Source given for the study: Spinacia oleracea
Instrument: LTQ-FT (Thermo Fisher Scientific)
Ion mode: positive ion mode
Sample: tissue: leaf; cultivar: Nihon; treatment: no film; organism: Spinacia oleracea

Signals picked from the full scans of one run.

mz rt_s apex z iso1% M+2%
541.281 1331 1.3e4 - - -
492.245 1331 1.2e4 - - -
266.233 1331 9.8e3 - - -
469.175 1331 7.5e3 - - -
614.300 1332 2.4e4 - - -
789.806 1332 2.0e4 - - -
921.434 1332 1.5e4 - - -
612.210 1332 1.0e4 1 42 -
812.422 1332 9.8e3 - - -
995.267 1332 7.9e3 - - -
1140.657 1332 7.3e3 - - -
769.278 1334 2.1e4 - - -
919.253 1334 1.3e4 - - -
1287.328 1334 1.1e4 1 54 -
639.204 1337 1.3e4 - - -
1382.120 1337 1.2e4 - - -
691.066 1338 2.2e4 - - -
541.282 1338 8.4e3 - - -
551.854 1338 7.4e3 - - -
637.214 1341 2.6e4 - - -
350.117 1341 2.3e4 1 22 -
308.001 1341 1.4e4 - - -
1139.657 1341 9.8e3 - - -
309.998 1341 9.3e3 - - -
1071.395 1343 2.3e4 1 56 -
1104.708 1343 7.4e3 - - -
789.796 1345 1.9e4 - - -
408.208 1345 1.5e4 - - -
1382.094 1345 1.4e4 - - -
457.208 1345 1.3e4 - - -
394.907 1345 1.2e4 - - -
475.218 1345 1.0e4 - - -
519.245 1345 9.5e3 - - -
771.272 1347 2.0e4 1 34 -
614.306 1347 1.5e4 - - -
691.092 1347 1.3e4 - - -
200.128 1347 9.7e3 - - -
817.220 1349 1.5e4 - - -
966.290 1349 1.5e4 - - -
502.606 1349 1.4e4 - - -
381.036 1349 1.2e4 - - -
801.210 1351 2.4e4 - - -
839.337 1351 1.2e4 - - -
394.889 1355 1.3e4 - - -
308.001 1355 9.5e3 - - -
691.054 1356 1.9e4 - - -
614.273 1356 1.8e4 - - -
502.584 1356 1.2e4 - - -
394.893 1356 1.1e4 - - -
425.269 1356 1.0e4 - - -
266.233 1356 8.9e3 - - -
552.841 1358 2.0e4 - - -
789.766 1358 1.8e4 - - -
1123.682 1358 1.6e4 - - -
1382.047 1358 1.4e4 - - -
425.093 1358 1.0e4 - - -
847.232 1360 2.7e4 1 79 -
1300.054 1360 1.5e4 - - -
1105.648 1360 1.3e4 - - -
987.360 1360 8.3e3 - - -
236.184 1362 2.3e4 - - -
502.590 1362 1.1e4 - - -
807.846 1362 1.0e4 - - -
541.282 1364 1.3e4 - - -
308.001 1368 1.2e4 - - -
425.245 1368 7.9e3 - - -
614.252 1370 2.5e4 - - -
1105.511 1370 1.6e4 - - -
932.321 1370 1.0e4 - - -
1103.391 1372 2.9e4 1 55 -
691.031 1372 2.6e4 - - -
552.821 1372 2.2e4 - - -
685.163 1372 2.0e4 - - -
394.877 1372 1.6e4 - - -
502.566 1372 1.4e4 - - -
460.687 1372 1.3e4 - - -
1057.473 1372 1.3e4 2 166 -
309.998 1372 1.1e4 - - -
429.176 1372 9.0e3 - - -
789.752 1374 2.4e4 - - -
394.887 1374 2.1e4 - - -
460.699 1374 1.8e4 - - -
425.260 1374 1.7e4 - - -
368.560 1374 1.2e4 - - -
249.206 1374 8.4e3 - - -
609.219 1375 2.7e4 - - -
552.832 1375 2.4e4 - - -
641.173 1375 2.1e4 - - -
415.718 1375 1.9e4 - - -
502.576 1375 1.7e4 - - -
967.312 1375 1.5e4 - - -
552.841 1375 1.3e4 - - -
368.566 1375 1.0e4 - - -
236.184 1377 2.3e4 - - -
490.229 1377 2.3e4 - - -
935.248 1377 1.8e4 - - -
394.882 1377 1.6e4 - - -
1411.481 1377 1.1e4 - - -
860.361 1377 9.8e3 - - -
381.036 1377 9.6e3 - - -
